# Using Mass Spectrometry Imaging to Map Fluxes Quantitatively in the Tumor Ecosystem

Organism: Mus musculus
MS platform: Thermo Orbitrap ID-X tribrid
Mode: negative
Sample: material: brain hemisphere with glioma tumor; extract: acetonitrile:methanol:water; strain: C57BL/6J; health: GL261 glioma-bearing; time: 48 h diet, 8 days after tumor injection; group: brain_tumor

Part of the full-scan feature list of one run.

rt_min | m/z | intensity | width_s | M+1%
7.53 | 177.051 | 3.7e3 | 8 | -
7.53 | 132.030 | 3.4e3 | 8 | -
7.53 | 276.895 | 3.3e3 | 21 | -
7.53 | 330.902 | 3.2e3 | 19 | -
7.53 | 146.046 | 3.2e3 | 32 | -
7.53 | 312.891 | 3.2e3 | 26 | -
7.53 | 118.951 | 3.1e3 | 11 | -
7.53 | 79.957 | 2.8e3 | 15 | -
7.53 | 74.025 | 2.8e3 | 21 | -
7.53 | 453.079 | 2.7e3 | 13 | -
7.53 | 180.952 | 2.4e3 | 10 | -
7.53 | 119.035 | 2.1e3 | 10 | -
7.53 | 101.061 | 2.0e3 | 21 | -
7.53 | 103.999 | 2.0e3 | 54 | -
7.53 | 91.050 | 1.8e3 | 36 | -
7.56 | 91.031 | 1.0e4 | 15 | -
7.56 | 291.040 | 6.7e3 | 10 | -
7.56 | 289.033 | 6.3e3 | 12 | -
7.56 | 292.043 | 6.2e3 | 10 | -
7.56 | 168.991 | 5.0e3 | 12 | -
7.56 | 290.037 | 4.0e3 | 10 | -
7.56 | 294.050 | 3.8e3 | 10 | -
7.56 | 293.047 | 3.5e3 | 12 | -
7.56 | 135.050 | 2.2e3 | 15 | -
7.56 | 96.985 | 2.2e3 | 13 | -
7.56 | 158.944 | 1.9e3 | 17 | -
7.56 | 295.053 | 1.8e3 | 12 | -
7.59 | 89.024 | 1.7e4 | 8 | -
7.59 | 241.012 | 1.1e4 | 12 | -
7.59 | 174.041 | 8.5e3 | 13 | -
7.59 | 231.135 | 7.2e3 | 10 | -
7.59 | 178.054 | 6.5e3 | 17 | -
7.59 | 92.034 | 5.5e3 | 28 | -
7.59 | 221.030 | 5.5e3 | 13 | -
7.59 | 173.496 | 5.2e3 | 42 | -
7.59 | 177.051 | 4.7e3 | 13 | -
7.59 | 221.057 | 4.1e3 | 15 | -
7.59 | 319.037 | 3.9e3 | 13 | 19
7.59 | 124.007 | 3.5e3 | 8 | -
7.59 | 232.990 | 2.0e3 | 10 | -
7.63 | 224.070 | 9.6e3 | 12 | 20
7.63 | 179.020 | 9.1e3 | 8 | -
7.63 | 193.035 | 8.9e3 | 10 | -
7.63 | 134.047 | 8.8e3 | 17 | -
7.63 | 75.962 | 8.1e3 | 13 | -
7.63 | 276.980 | 7.8e3 | 12 | 24
7.63 | 274.141 | 6.0e3 | 10 | 27
7.63 | 87.009 | 5.9e3 | 6 | -
7.63 | 102.056 | 5.3e3 | 13 | -
7.63 | 85.030 | 5.1e3 | 19 | -
7.63 | 98.025 | 4.8e3 | 17 | -
7.63 | 130.087 | 4.4e3 | 23 | -
7.63 | 243.042 | 4.4e3 | 12 | -
7.63 | 92.025 | 3.5e3 | 25 | -
7.63 | 115.911 | 3.3e3 | 10 | -
7.63 | 180.952 | 3.1e3 | 29 | -
7.63 | 80.965 | 3.1e3 | 23 | -
7.63 | 87.003 | 2.7e3 | 23 | -
7.63 | 107.934 | 2.6e3 | 24 | -
7.63 | 105.019 | 2.3e3 | 12 | -
7.63 | 266.088 | 2.2e3 | 13 | -
7.63 | 254.016 | 2.1e3 | 35 | -
7.63 | 296.056 | 2.0e3 | 15 | -
7.63 | 236.953 | 1.9e3 | 36 | -
7.63 | 111.020 | 1.8e3 | 13 | -
7.63 | 170.997 | 1.8e3 | 21 | -
7.63 | 319.043 | 1.8e3 | 10 | -
7.66 | 92.035 | 3.6e4 | 32 | -
7.66 | 255.233 | 3.4e4 | 48 | -
7.66 | 571.067 | 2.0e4 | 10 | -
7.66 | 156.946 | 2.0e4 | 36 | -
7.66 | 572.071 | 1.7e4 | 10 | -
7.66 | 565.047 | 1.7e4 | 10 | -
7.66 | 570.064 | 1.6e4 | 10 | -
7.66 | 126.905 | 1.6e4 | 52 | -
7.66 | 112.986 | 1.6e4 | 78 | -
7.66 | 573.074 | 1.6e4 | 12 | -
7.66 | 569.061 | 1.5e4 | 10 | -
7.66 | 568.058 | 1.4e4 | 12 | -
7.66 | 574.078 | 1.4e4 | 10 | 55
7.66 | 567.054 | 1.4e4 | 10 | -
7.66 | 166.054 | 1.3e4 | 15 | -
7.66 | 566.051 | 1.3e4 | 12 | -
7.66 | 88.040 | 1.1e4 | 59 | 9
7.66 | 293.176 | 9.7e3 | 46 | -
7.66 | 83.025 | 6.7e3 | 15 | -
7.66 | 195.906 | 6.7e3 | 42 | -
7.66 | 105.936 | 6.5e3 | 25 | -
7.66 | 191.020 | 5.1e3 | 15 | -
7.66 | 576.084 | 4.8e3 | 12 | -
7.66 | 118.918 | 4.2e3 | 50 | -
7.66 | 147.030 | 3.6e3 | 23 | -
7.66 | 125.900 | 3.3e3 | 34 | -
7.66 | 577.087 | 3.3e3 | 12 | -
7.66 | 129.019 | 3.2e3 | 26 | -
7.66 | 78.967 | 2.8e3 | 46 | -
7.66 | 118.951 | 2.3e3 | 31 | -
7.66 | 149.046 | 2.3e3 | 12 | -
7.66 | 142.051 | 2.2e3 | 42 | -
7.66 | 80.975 | 2.2e3 | 40 | -
7.66 | 114.934 | 2.0e3 | 23 | -
7.66 | 140.917 | 1.9e3 | 27 | -
7.66 | 246.992 | 1.8e3 | 11 | -
7.69 | 90.028 | 1.6e4 | 46 | -
7.69 | 180.061 | 7.7e3 | 15 | -
7.69 | 289.116 | 6.9e3 | 12 | -
7.69 | 290.119 | 6.5e3 | 10 | -
7.69 | 291.122 | 4.2e3 | 10 | -
7.69 | 281.249 | 3.6e3 | 46 | 28
7.69 | 196.013 | 3.2e3 | 10 | -
7.69 | 116.035 | 2.8e3 | 52 | -
7.69 | 292.125 | 2.5e3 | 8 | -
7.69 | 175.044 | 2.3e3 | 15 | -
7.69 | 118.051 | 2.0e3 | 27 | -
7.72 | 365.061 | 3.6e4 | 10 | -
7.72 | 366.064 | 3.3e4 | 10 | -
7.72 | 370.077 | 1.2e4 | 10 | 37
7.72 | 179.020 | 6.5e3 | 8 | -
7.72 | 180.522 | 5.3e3 | 10 | 23
7.72 | 130.087 | 4.7e3 | 10 | -
7.72 | 77.970 | 3.9e3 | 53 | -
7.72 | 121.029 | 3.2e3 | 34 | -
7.72 | 440.028 | 2.9e3 | 11 | -
7.72 | 387.043 | 2.4e3 | 10 | -
7.72 | 259.013 | 2.3e3 | 8 | -
7.72 | 482.010 | 2.3e3 | 13 | -
7.72 | 204.999 | 2.2e3 | 11 | -
7.72 | 406.015 | 1.9e3 | 12 | -
7.72 | 183.030 | 1.9e3 | 8 | -
7.72 | 101.061 | 1.8e3 | 42 | -
7.75 | 93.001 | 2.9e4 | 30 | -
7.75 | 95.980 | 1.4e4 | 54 | -
7.75 | 96.977 | 9.9e3 | 57 | -
7.75 | 384.033 | 8.5e3 | 12 | 27
7.75 | 389.049 | 4.7e3 | 12 | -
7.75 | 460.028 | 4.6e3 | 10 | 24
7.75 | 173.009 | 4.5e3 | 13 | -
7.75 | 362.041 | 4.5e3 | 8 | -
7.75 | 85.030 | 4.0e3 | 15 | -
7.75 | 116.072 | 3.5e3 | 36 | -
7.75 | 148.040 | 3.2e3 | 30 | -
7.75 | 175.036 | 3.1e3 | 10 | -
7.75 | 91.040 | 2.6e3 | 23 | -
7.75 | 145.014 | 2.1e3 | 13 | -
7.75 | 390.053 | 2.1e3 | 10 | -
7.75 | 465.044 | 1.9e3 | 11 | -
7.75 | 129.056 | 1.8e3 | 19 | -
7.79 | 174.957 | 2.7e4 | 29 | -
7.79 | 100.986 | 7.9e3 | 25 | -
7.79 | 92.022 | 7.7e3 | 35 | -
7.79 | 428.091 | 3.9e3 | 12 | -
7.79 | 427.087 | 3.5e3 | 12 | -
7.79 | 111.020 | 2.1e3 | 15 | -
7.79 | 124.040 | 2.0e3 | 23 | -
7.82 | 118.998 | 3.3e4 | 8 | 3
7.82 | 87.009 | 7.1e3 | 37 | -
7.82 | 105.936 | 6.6e3 | 33 | -
7.82 | 93.019 | 5.4e3 | 38 | -
7.82 | 425.081 | 4.2e3 | 15 | 43
7.82 | 430.098 | 3.9e3 | 15 | 43
7.82 | 429.094 | 3.7e3 | 13 | -
7.82 | 176.044 | 2.2e3 | 19 | -
7.85 | 172.958 | 2.6e4 | 31 | -
7.85 | 154.947 | 2.5e4 | 19 | -
7.85 | 96.969 | 1.4e4 | 12 | -
7.85 | 118.997 | 5.0e3 | 6 | -
7.85 | 232.925 | 4.8e3 | 35 | -
7.85 | 144.975 | 4.8e3 | 35 | -
7.85 | 143.916 | 4.3e3 | 13 | -
7.85 | 178.051 | 4.2e3 | 59 | -
7.85 | 99.020 | 4.1e3 | 44 | -
7.85 | 121.041 | 4.0e3 | 38 | -
7.85 | 406.005 | 3.5e3 | 13 | -
7.85 | 90.971 | 3.2e3 | 27 | -
7.85 | 154.945 | 3.2e3 | 21 | -
7.85 | 407.008 | 3.2e3 | 10 | -
7.85 | 403.998 | 3.1e3 | 12 | -
7.85 | 411.022 | 2.5e3 | 12 | -
7.85 | 313.931 | 2.3e3 | 29 | -
7.85 | 239.140 | 1.9e3 | 40 | -
7.88 | 88.988 | 2.6e4 | 10 | -
7.88 | 154.062 | 2.4e4 | 44 | 6
7.88 | 100.986 | 9.0e3 | 25 | -
7.88 | 174.947 | 8.4e3 | 15 | -
7.88 | 75.962 | 8.0e3 | 33 | -
7.88 | 402.995 | 5.9e3 | 12 | -
7.88 | 75.009 | 5.6e3 | 19 | -
7.88 | 409.015 | 4.0e3 | 12 | -
7.88 | 408.012 | 3.8e3 | 12 | -
7.88 | 405.002 | 3.4e3 | 12 | -
7.88 | 410.018 | 3.0e3 | 12 | -
7.88 | 252.983 | 3.0e3 | 13 | -
7.88 | 173.957 | 3.0e3 | 19 | -
7.88 | 121.029 | 2.9e3 | 10 | -
7.88 | 168.981 | 2.4e3 | 13 | -
7.88 | 265.020 | 2.3e3 | 8 | -
7.88 | 158.944 | 2.3e3 | 23 | -
7.88 | 114.056 | 1.9e3 | 25 | -
7.91 | 235.954 | 1.6e4 | 38 | -
7.91 | 265.043 | 9.2e3 | 12 | -
7.91 | 262.033 | 6.5e3 | 10 | -
7.91 | 279.036 | 4.6e3 | 10 | -
7.91 | 196.939 | 3.7e3 | 17 | -
7.91 | 263.036 | 3.1e3 | 10 | -
7.91 | 92.025 | 3.0e3 | 10 | -
7.91 | 356.999 | 3.0e3 | 12 | -
7.91 | 91.040 | 2.7e3 | 8 | -
7.91 | 279.102 | 2.6e3 | 8 | -
7.91 | 264.039 | 2.5e3 | 10 | -
7.91 | 165.040 | 2.4e3 | 31 | -
7.91 | 136.962 | 2.3e3 | 19 | -
7.91 | 176.044 | 2.3e3 | 19 | -
7.91 | 277.095 | 2.2e3 | 10 | -
7.91 | 122.967 | 2.2e3 | 21 | -
7.91 | 227.202 | 2.1e3 | 40 | -
7.91 | 275.089 | 2.0e3 | 8 | -
7.95 | 241.060 | 9.5e3 | 17 | -
7.95 | 209.030 | 8.7e3 | 25 | -
7.95 | 83.025 | 6.3e3 | 10 | -
7.95 | 92.034 | 5.7e3 | 12 | -
7.95 | 281.005 | 5.7e3 | 19 | -
7.95 | 337.000 | 4.0e3 | 19 | -
7.95 | 276.092 | 2.8e3 | 8 | -
7.95 | 155.947 | 2.7e3 | 33 | -
7.95 | 280.105 | 2.6e3 | 10 | -
7.95 | 278.099 | 2.2e3 | 10 | -
7.95 | 93.009 | 2.1e3 | 48 | -
7.95 | 115.040 | 2.1e3 | 25 | -
7.95 | 531.972 | 2.1e3 | 10 | -
7.98 | 194.906 | 3.2e4 | 11 | -
7.98 | 511.006 | 2.4e4 | 12 | 46
7.98 | 99.926 | 1.2e4 | 31 | -
7.98 | 510.002 | 9.6e3 | 13 | -
7.98 | 139.043 | 8.6e3 | 10 | -
7.98 | 187.995 | 6.1e3 | 8 | -
7.98 | 527.971 | 5.3e3 | 13 | -
7.98 | 237.125 | 5.1e3 | 44 | -
7.98 | 272.883 | 4.5e3 | 42 | -
7.98 | 514.016 | 4.1e3 | 12 | -
7.98 | 80.965 | 3.0e3 | 19 | -
7.98 | 138.040 | 2.7e3 | 12 | -
7.98 | 87.004 | 2.6e3 | 25 | -
7.98 | 431.039 | 2.3e3 | 10 | -
7.98 | 532.988 | 2.3e3 | 12 | 52
7.98 | 160.949 | 2.0e3 | 33 | -
7.98 | 97.041 | 1.9e3 | 21 | -
8.01 | 283.264 | 1.6e4 | 46 | 21
8.01 | 166.054 | 1.5e4 | 15 | -
8.01 | 508.999 | 9.9e3 | 12 | -
8.01 | 190.035 | 5.9e3 | 8 | -
8.01 | 262.963 | 5.8e3 | 13 | 27
8.01 | 173.009 | 5.8e3 | 15 | -
8.01 | 527.958 | 5.6e3 | 13 | 31
8.01 | 426.022 | 4.1e3 | 13 | -
8.01 | 532.974 | 3.4e3 | 11 | -
8.01 | 265.973 | 3.4e3 | 13 | -
8.01 | 107.934 | 3.3e3 | 38 | -
8.01 | 194.940 | 3.1e3 | 25 | -
8.01 | 263.476 | 2.4e3 | 10 | -
8.01 | 747.083 | 2.2e3 | 10 | -
8.01 | 531.984 | 1.9e3 | 8 | -
8.01 | 170.997 | 1.8e3 | 15 | -
8.04 | 89.024 | 1.6e4 | 10 | -
8.04 | 96.969 | 9.9e3 | 11 | -
8.04 | 123.902 | 7.6e3 | 42 | -
8.04 | 146.046 | 6.7e3 | 11 | -
8.04 | 134.047 | 6.1e3 | 25 | -
8.04 | 102.056 | 5.3e3 | 27 | -
8.04 | 196.939 | 5.1e3 | 11 | -
8.04 | 256.237 | 4.8e3 | 48 | -
8.04 | 90.971 | 4.5e3 | 17 | -
8.04 | 130.087 | 4.5e3 | 27 | -
8.04 | 192.042 | 3.7e3 | 10 | -
8.04 | 193.046 | 3.3e3 | 10 | -
8.04 | 247.057 | 2.8e3 | 10 | -
8.04 | 122.967 | 2.8e3 | 11 | -
8.04 | 147.049 | 2.7e3 | 10 | -
8.04 | 203.104 | 2.6e3 | 10 | -
8.04 | 188.939 | 2.6e3 | 25 | -
8.04 | 162.982 | 2.4e3 | 50 | -
8.04 | 742.067 | 2.2e3 | 8 | -
8.04 | 129.056 | 1.9e3 | 23 | -
8.04 | 198.954 | 1.8e3 | 40 | -
8.07 | 187.996 | 3.2e4 | 8 | -
8.07 | 88.987 | 8.1e3 | 13 | -
8.07 | 236.024 | 7.9e3 | 10 | -
8.07 | 270.813 | 5.7e3 | 46 | -
8.07 | 166.957 | 4.5e3 | 29 | -
8.07 | 147.030 | 3.4e3 | 15 | -
8.07 | 148.040 | 3.2e3 | 25 | -
8.07 | 91.040 | 3.0e3 | 11 | -
8.07 | 194.049 | 2.5e3 | 10 | -
8.07 | 78.967 | 2.2e3 | 13 | -
8.07 | 148.052 | 2.0e3 | 8 | -
8.07 | 111.020 | 2.0e3 | 19 | -
8.07 | 124.040 | 1.9e3 | 19 | -
8.07 | 173.957 | 1.9e3 | 13 | -
8.07 | 113.036 | 1.8e3 | 19 | -
8.11 | 78.958 | 2.8e4 | 13 | -
8.11 | 128.035 | 1.3e4 | 52 | -
8.11 | 117.929 | 6.5e3 | 35 | -
8.11 | 85.030 | 5.8e3 | 13 | -
8.11 | 157.123 | 5.5e3 | 55 | -
8.11 | 184.983 | 5.1e3 | 10 | -
8.11 | 129.019 | 4.9e3 | 27 | -
8.11 | 192.911 | 2.6e3 | 19 | -
8.11 | 135.021 | 2.5e3 | 8 | -
8.11 | 118.927 | 2.2e3 | 8 | -
8.11 | 340.940 | 2.0e3 | 15 | -
8.11 | 111.009 | 1.9e3 | 25 | -
8.14 | 311.110 | 3.5e4 | 8 | -
8.14 | 312.114 | 3.5e4 | 8 | -
8.14 | 310.107 | 3.0e4 | 8 | -
8.14 | 93.001 | 2.9e4 | 50 | -
8.14 | 313.117 | 2.7e4 | 8 | -
8.14 | 307.097 | 2.5e4 | 8 | -
8.14 | 285.073 | 2.4e4 | 8 | 18
8.14 | 309.104 | 2.3e4 | 8 | -
8.14 | 186.992 | 2.1e4 | 10 | -
8.14 | 306.094 | 2.0e4 | 8 | -
8.14 | 112.052 | 1.9e4 | 348 | -
8.14 | 314.120 | 1.6e4 | 8 | -
8.14 | 262.953 | 1.5e4 | 10 | -
8.14 | 174.012 | 1.4e4 | 6 | 16
8.14 | 290.090 | 1.4e4 | 10 | -
8.14 | 166.054 | 1.1e4 | 10 | -
8.14 | 294.103 | 1.1e4 | 8 | -
8.14 | 293.100 | 1.0e4 | 8 | -
8.14 | 292.097 | 8.8e3 | 10 | -
8.14 | 289.086 | 8.5e3 | 10 | -
8.14 | 226.942 | 8.5e3 | 12 | 27
8.14 | 189.004 | 7.4e3 | 8 | -
8.14 | 291.093 | 7.4e3 | 10 | -
8.14 | 295.106 | 6.7e3 | 12 | -
8.14 | 206.968 | 6.5e3 | 10 | -
8.14 | 288.083 | 6.1e3 | 12 | -
8.14 | 296.110 | 5.1e3 | 8 | -
8.14 | 151.038 | 4.6e3 | 10 | -
8.14 | 489.077 | 4.3e3 | 10 | -
8.14 | 229.952 | 4.2e3 | 12 | -
8.14 | 492.087 | 4.1e3 | 10 | -
8.14 | 209.978 | 3.5e3 | 10 | -
8.14 | 288.950 | 3.3e3 | 10 | -
8.14 | 121.029 | 3.2e3 | 38 | -
8.14 | 325.065 | 3.1e3 | 10 | -
8.14 | 153.546 | 3.0e3 | 10 | -
8.14 | 96.009 | 2.9e3 | 40 | -
8.14 | 118.942 | 2.3e3 | 8 | -
8.14 | 155.051 | 2.2e3 | 10 | -
8.14 | 171.139 | 2.2e3 | 46 | -
8.14 | 402.011 | 2.2e3 | 10 | -
8.14 | 207.971 | 2.2e3 | 10 | -
8.14 | 105.019 | 2.0e3 | 8 | -
8.14 | 153.045 | 1.9e3 | 8 | -
8.14 | 154.048 | 1.9e3 | 8 | -
8.14 | 334.095 | 1.9e3 | 8 | -
8.14 | 116.959 | 1.8e3 | 23 | -
8.17 | 88.987 | 3.3e4 | 8 | 10
8.17 | 185.989 | 2.8e4 | 12 | 9
8.17 | 173.009 | 2.6e4 | 12 | -
8.17 | 138.971 | 2.5e4 | 12 | -
8.17 | 295.067 | 1.4e4 | 10 | -
8.17 | 175.016 | 1.1e4 | 8 | -
8.17 | 274.981 | 1.0e4 | 8 | 26
8.17 | 96.959 | 9.5e3 | 10 | -
8.17 | 176.019 | 6.4e3 | 10 | -
8.17 | 93.001 | 5.2e3 | 37 | -
8.17 | 277.991 | 5.1e3 | 8 | -
8.17 | 498.107 | 4.4e3 | 10 | -
8.17 | 497.103 | 4.1e3 | 10 | -
8.17 | 373.989 | 4.0e3 | 12 | -
8.17 | 496.100 | 4.0e3 | 10 | -
8.17 | 121.041 | 4.0e3 | 38 | -
8.17 | 495.097 | 3.9e3 | 8 | -
8.17 | 499.109 | 3.8e3 | 10 | -
8.17 | 494.093 | 3.7e3 | 8 | -
8.17 | 500.114 | 3.3e3 | 8 | -
8.17 | 138.969 | 3.1e3 | 8 | -
8.17 | 155.553 | 3.0e3 | 10 | -
8.17 | 493.090 | 2.8e3 | 10 | -
8.17 | 370.979 | 2.8e3 | 8 | -
8.17 | 210.972 | 2.6e3 | 10 | -
8.17 | 130.023 | 2.6e3 | 10 | -
8.17 | 491.084 | 2.5e3 | 8 | -
8.17 | 253.218 | 2.3e3 | 48 | -
8.17 | 490.080 | 2.3e3 | 10 | -
8.17 | 205.035 | 2.2e3 | 13 | -
8.17 | 265.057 | 2.2e3 | 12 | -
8.17 | 117.019 | 2.2e3 | 10 | -
8.17 | 209.049 | 2.2e3 | 8 | -
8.17 | 501.118 | 1.9e3 | 8 | -
8.17 | 186.965 | 1.9e3 | 8 | -
8.20 | 616.163 | 1.0e4 | 8 | -
8.20 | 617.165 | 9.7e3 | 8 | -
8.20 | 618.168 | 7.6e3 | 8 | -
8.20 | 615.159 | 7.1e3 | 10 | -
8.20 | 619.173 | 6.1e3 | 12 | -
8.20 | 92.022 | 5.5e3 | 17 | -
8.20 | 614.155 | 5.0e3 | 8 | -
8.20 | 93.019 | 4.4e3 | 19 | -
